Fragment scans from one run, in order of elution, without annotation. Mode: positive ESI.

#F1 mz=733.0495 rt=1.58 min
130.9967 14
149.0101 49
167.0258 14
377.0198 33
386.0170 12
622.0295 93
623.0168 13
644.0117 100
645.0132 15

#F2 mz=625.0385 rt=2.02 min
477.9887 4
540.0060 11
558.0162 4
622.0287 100
623.0315 20

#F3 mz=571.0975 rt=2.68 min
279.0909 5
293.0134 15
301.0726 100
302.0763 15
303.0697 4

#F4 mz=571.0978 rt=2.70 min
226.0257 3
293.0134 16
301.0727 100
302.0754 15
303.0712 4

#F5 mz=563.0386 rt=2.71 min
156.0110 9
271.0327 4
279.0912 4
293.0137 100
294.0160 14
295.0111 9
311.0236 9
344.9999 6
363.0091 12

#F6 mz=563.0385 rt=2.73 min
156.0135 5
271.0305 4
293.0139 100
294.0175 14
295.0090 10
311.0237 6
345.0020 7
363.0092 7

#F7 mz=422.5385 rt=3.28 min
98.9757 28
131.0013 54
149.0131 100
167.0244 55
274.9596 22
330.9765 28
393.9722 20
413.9773 25

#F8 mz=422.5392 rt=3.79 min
98.9754 23
131.0013 79
149.0114 93
167.0224 100
330.9775 22

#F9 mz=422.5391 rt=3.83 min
130.9994 70
149.0123 100
167.0218 60
245.9427 16
331.9548 15
413.9850 17

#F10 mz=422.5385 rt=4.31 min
112.9881 26
131.0009 100
149.0107 88
167.0215 83
264.9916 20
277.0077 22
413.9961 18

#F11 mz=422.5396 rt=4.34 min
131.0009 71
149.0130 100
167.0231 76
297.4890 21
298.4868 24
327.4947 22

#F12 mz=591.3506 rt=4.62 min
233.1317 12
278.1899 100
279.1935 23

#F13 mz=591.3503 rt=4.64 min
233.1317 13
278.1902 100
279.1935 23

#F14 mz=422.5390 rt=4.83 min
131.0014 45
149.0093 100
167.0238 70
393.9673 16

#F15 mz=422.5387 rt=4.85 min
100.9896 24
131.0029 58
149.0139 100
167.0231 65
295.0014 30

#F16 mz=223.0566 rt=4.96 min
100.9891 12
149.0107 13
167.0238 19
169.0337 18
191.0017 28
194.9959 19
207.0314 53
209.0114 100
210.0100 19
214.9835 21

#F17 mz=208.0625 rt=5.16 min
70.9798 16
88.9914 13
131.0036 7
156.0771 7
167.0205 8
184.1123 100
185.1166 10
196.1138 9

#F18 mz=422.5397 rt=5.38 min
131.0002 38
149.0123 100
167.0263 27
295.0004 22

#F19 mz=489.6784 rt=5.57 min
268.0967 26
269.0997 5
314.0862 23
319.0977 11
328.1019 48
333.1135 31
342.1176 100
343.1202 11
388.1074 8
489.6786 8

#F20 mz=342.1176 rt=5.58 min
212.1060 10
268.0968 100
269.0993 18
286.1064 8
294.1007 9
314.0867 12
316.0854 8
328.1022 15
334.0963 12
342.1182 14

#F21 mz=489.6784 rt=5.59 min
268.0965 27
269.1004 5
314.0862 25
319.0979 11
328.1017 51
333.1133 30
342.1174 100
343.1201 12
388.1072 8
489.6783 7

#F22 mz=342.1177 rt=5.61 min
212.1069 11
258.0775 12
268.0968 100
269.1021 17
276.0905 11
294.1024 11
314.0848 15
316.0828 14
328.1052 17
334.0951 15

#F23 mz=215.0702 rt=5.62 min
121.0178 9
184.1117 100
185.1157 21
212.1069 94
213.1084 19

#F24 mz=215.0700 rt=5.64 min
131.9286 21
184.1106 100
212.1077 86
213.1137 20

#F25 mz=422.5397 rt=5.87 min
131.0002 78
149.0107 100
167.0225 45
287.9537 20
294.9893 21

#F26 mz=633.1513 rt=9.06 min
223.0621 6
285.0096 6
301.0631 6
355.0702 6
356.0707 6
357.0660 9
358.0697 5
360.0291 6
361.0267 6
633.1499 100

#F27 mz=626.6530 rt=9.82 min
478.9838 5
540.0034 4
541.0120 19
542.0132 11
559.0200 7
560.0170 6
622.0308 4
623.0321 100
624.0334 71
625.0373 13

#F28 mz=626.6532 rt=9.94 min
190.9000 5
478.9950 6
540.0041 4
541.0066 15
542.0110 10
559.0184 5
622.0318 5
623.0325 100
624.0325 78
625.0351 11

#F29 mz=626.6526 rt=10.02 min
289.9422 4
331.9511 4
456.9929 6
478.9919 5
541.0078 13
542.0080 7
622.0307 4
623.0294 100
624.0319 67
625.0350 13

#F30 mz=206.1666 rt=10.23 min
135.0812 5
147.0859 5
163.1102 12
175.1124 15
191.1419 100
192.1466 20

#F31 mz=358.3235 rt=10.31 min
161.0939 3
161.1293 3
203.1429 9
205.1572 5
217.1619 6
219.1740 100
220.1779 15
273.2219 17
343.2984 12
344.3019 6

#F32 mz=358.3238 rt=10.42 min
203.1450 15
205.1582 6
217.1589 4
219.1744 100
220.1775 18
273.2221 16
274.2227 3
343.3020 18
344.3041 4
358.3214 4

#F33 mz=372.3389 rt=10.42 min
177.1261 4
217.1594 19
233.1895 100
234.1925 13

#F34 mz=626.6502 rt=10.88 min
190.9013 11
394.9706 5
477.9909 7
478.9846 5
541.0089 16
542.0069 9
559.0175 8
623.0314 100
624.0347 69
625.0354 12

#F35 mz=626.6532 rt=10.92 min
190.9023 14
291.9362 5
456.9976 5
540.0129 6
541.0057 15
542.0064 7
622.0341 7
623.0311 100
624.0343 72
625.0316 12

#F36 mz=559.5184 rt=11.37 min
559.3822 4
559.5184 100

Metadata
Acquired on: impact
Run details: method: C18 RP-UHPLC, Bruker Maxis Impact, positive mode LC-MS/MS; run type: pooled QC
